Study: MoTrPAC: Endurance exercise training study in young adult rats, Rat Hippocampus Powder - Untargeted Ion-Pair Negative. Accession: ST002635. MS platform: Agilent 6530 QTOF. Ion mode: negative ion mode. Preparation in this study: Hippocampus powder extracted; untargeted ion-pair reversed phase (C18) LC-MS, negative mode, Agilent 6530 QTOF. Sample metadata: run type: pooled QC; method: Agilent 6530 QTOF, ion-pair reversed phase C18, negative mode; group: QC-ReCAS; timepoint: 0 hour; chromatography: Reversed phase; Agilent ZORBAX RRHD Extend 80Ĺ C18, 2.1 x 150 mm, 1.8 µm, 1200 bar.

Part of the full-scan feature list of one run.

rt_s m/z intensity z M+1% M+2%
1023 1044.884 8.0e2 - - -
1023 739.512 7.9e2 - - -
1024 143.992 1.3e3 - - -
1024 1133.448 1.1e3 - - -
1024 775.585 1.1e3 - - -
1024 536.226 1.0e3 - - -
1024 836.545 9.3e2 - - -
1024 822.504 6.5e2 - - -
1024 995.969 6.4e2 - - -
1025 1013.862 2.4e3 - - -
1025 899.610 7.7e2 - - -
1025 925.851 7.5e2 - - -
1025 931.757 6.7e2 - - -
1026 572.312 1.3e3 - - -
1026 784.549 9.7e2 - - -
1026 396.147 9.7e2 - - -
1026 748.605 8.7e2 - - -
1026 677.998 8.6e2 - - -
1026 1018.490 7.3e2 - - -
1027 697.537 1.8e3 1 55 -
1027 835.540 1.4e3 - - -
1027 832.652 9.7e2 - - -
1027 910.644 9.0e2 - - -
1027 744.639 8.7e2 - - -
1027 860.569 7.3e2 - - -
1027 1090.839 6.7e2 - - -
1027 1101.712 6.5e2 - - -
1028 878.527 2.0e3 - - -
1028 700.514 2.0e3 - - -
1028 955.655 1.4e3 - - -
1028 1055.891 1.4e3 1 71 -
1028 878.656 1.3e3 - - -
1028 561.240 1.1e3 - - -
1028 745.629 9.8e2 - - -
1029 619.568 2.1e3 - - -
1029 955.641 1.3e3 - - -
1029 479.236 1.2e3 - - -
1029 747.610 1.1e3 - - -
1029 772.674 1.0e3 - - -
1029 904.576 9.7e2 - - -
1029 899.530 7.3e2 - - -
1029 717.581 7.3e2 - - -
1029 676.544 6.2e2 - - -
1029 890.579 5.9e2 - - -
1030 1037.876 1.9e3 1 73 54
1030 842.582 1.5e3 - - -
1030 558.264 1.1e3 - - -
1030 836.629 9.2e2 - - -
1030 813.581 8.1e2 - - -
1030 949.880 7.2e2 - - -
1031 861.569 1.4e3 - - -
1031 451.289 1.3e3 - - -
1031 880.526 1.3e3 - - -
1031 833.563 7.7e2 - - -
1031 799.688 7.2e2 - - -
1031 740.515 6.1e2 - - -
1032 820.607 2.2e3 - - -
1032 446.331 1.8e3 - - -
1032 932.511 1.7e3 1 66 -
1032 848.543 1.7e3 - - -
1032 774.586 1.6e3 - - -
1032 734.622 1.6e3 - - -
1032 838.557 9.2e2 - - -
1032 833.532 9.0e2 - - -
1032 564.345 8.3e2 - - -
1032 964.494 7.2e2 1 95 -
1032 930.572 6.9e2 - - -
1033 575.378 1.3e3 - - -
1033 902.588 8.6e2 - - -
1033 327.195 7.2e2 - - -
1033 891.594 6.1e2 - - -
1034 409.311 2.2e3 - - -
1034 816.507 1.7e3 - - -
1034 859.553 1.2e3 - - -
1034 464.292 1.0e3 - - -
1035 960.598 1.2e3 - - -
1035 754.506 9.7e2 - - -
1035 680.972 7.0e2 - - -
1035 729.508 6.5e2 - - -
1035 618.298 6.2e2 - - -
1036 776.584 1.1e3 - - -
1036 856.502 9.6e2 - - -
1036 880.522 8.7e2 - - -
1036 963.529 8.5e2 - - -
1036 1016.514 7.8e2 - - -
1037 775.590 1.4e3 - - -
1037 769.550 9.7e2 - - -
1037 904.527 9.2e2 - - -
1037 410.313 8.4e2 - - -
1037 892.628 8.2e2 - - -
1037 711.665 6.4e2 - - -
1037 415.333 6.1e2 - - -
1037 752.552 6.1e2 - - -
1037 992.526 6.1e2 - - -
1038 832.666 8.8e2 - - -
1038 1013.534 7.5e2 - - -
1039 878.559 2.0e3 - - -
1039 954.644 1.6e3 - - -
1039 898.610 1.4e3 - - -
1039 832.573 1.3e3 - - -
